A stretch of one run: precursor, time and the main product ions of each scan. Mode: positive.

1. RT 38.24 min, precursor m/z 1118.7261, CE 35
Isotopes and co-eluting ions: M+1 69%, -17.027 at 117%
mz,intensity
475.1672,22
609.2416,97
760.6720,25
827.9170,12
852.7819,18
875.0367,15
938.3580,31
956.5393,100
1079.1827,27
1100.2667,41

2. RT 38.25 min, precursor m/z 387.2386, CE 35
mz,intensity
127.0557,30
137.1573,17
155.1131,27
197.1008,7
215.0970,80
238.7751,37
280.9403,15
299.1234,100
325.1169,5
369.1661,97

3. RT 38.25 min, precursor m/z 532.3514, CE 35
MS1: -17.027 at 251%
mz,intensity
243.1536,5
297.1670,3
335.3027,10
341.3149,3
353.2664,57
395.2638,4
438.2643,2
497.2748,100
514.7162,26
522.8416,3

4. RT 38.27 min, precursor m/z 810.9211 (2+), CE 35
mz,intensity
666.0462,24
679.7818,51
680.3832,37
722.6367,22
727.7583,14
736.3118,100
736.9570,84
788.0569,28
1065.4583,15
1164.4641,29

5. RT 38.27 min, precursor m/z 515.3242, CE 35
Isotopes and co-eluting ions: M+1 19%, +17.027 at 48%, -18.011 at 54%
mz,intensity
261.0499,6
351.3808,5
353.2374,17
419.4133,19
423.2299,5
424.7494,29
425.3674,10
461.1990,16
479.2794,20
497.2186,100

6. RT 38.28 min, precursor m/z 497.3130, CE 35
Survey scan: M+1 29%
mz,intensity
243.2071,8
261.2097,17
315.3174,8
327.3408,8
335.3151,100
351.2739,14
369.2983,19
443.3561,27
461.3634,26
479.3096,27

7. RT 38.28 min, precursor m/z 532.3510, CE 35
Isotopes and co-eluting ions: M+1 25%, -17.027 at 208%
mz,intensity
261.2626,9
294.3187,3
335.3476,10
353.2632,59
424.6649,3
461.5167,3
476.1288,2
497.2552,100
514.6147,23
515.5071,2

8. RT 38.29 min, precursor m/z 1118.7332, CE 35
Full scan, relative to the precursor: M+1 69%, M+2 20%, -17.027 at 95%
mz,intensity
449.3257,68
575.3433,49
578.5504,46
649.0754,40
665.5668,68
938.3480,88
956.3300,75
979.9595,100
1046.2234,87
1049.1616,41

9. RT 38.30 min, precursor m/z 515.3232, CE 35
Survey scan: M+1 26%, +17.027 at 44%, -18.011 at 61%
mz,intensity
312.9788,11
351.4044,9
353.2770,25
367.3541,10
419.3827,23
425.3372,12
437.1479,13
461.1860,13
479.1844,32
497.1642,100

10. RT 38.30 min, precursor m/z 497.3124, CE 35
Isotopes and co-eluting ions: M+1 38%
mz,intensity
261.3137,20
303.2125,10
317.3796,8
333.2344,8
335.2841,100
351.2999,17
369.2903,14
443.3671,25
461.2756,23
479.1729,38

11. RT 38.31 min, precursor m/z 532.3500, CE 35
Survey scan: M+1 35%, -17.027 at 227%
mz,intensity
243.2956,5
261.2632,7
335.3412,19
353.1740,63
402.2371,4
461.4295,4
473.4361,4
497.2773,100
514.1848,14
514.9788,15

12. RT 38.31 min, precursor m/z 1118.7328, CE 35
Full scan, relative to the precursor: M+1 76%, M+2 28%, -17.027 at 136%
mz,intensity
391.2149,22
610.4567,29
648.3157,22
714.1467,16
860.1210,20
920.1941,20
938.8126,40
956.2443,62
1058.8650,100

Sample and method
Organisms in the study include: Solanum lycopersicum, Solanum peruvianum, Solanum pennellii, Solanum galapagense
Mass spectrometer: LTQ-FT (Thermo Fisher Scientific)
This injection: tissue: fruit; cultivar: LA0716; organism: Solanum pennellii
Study: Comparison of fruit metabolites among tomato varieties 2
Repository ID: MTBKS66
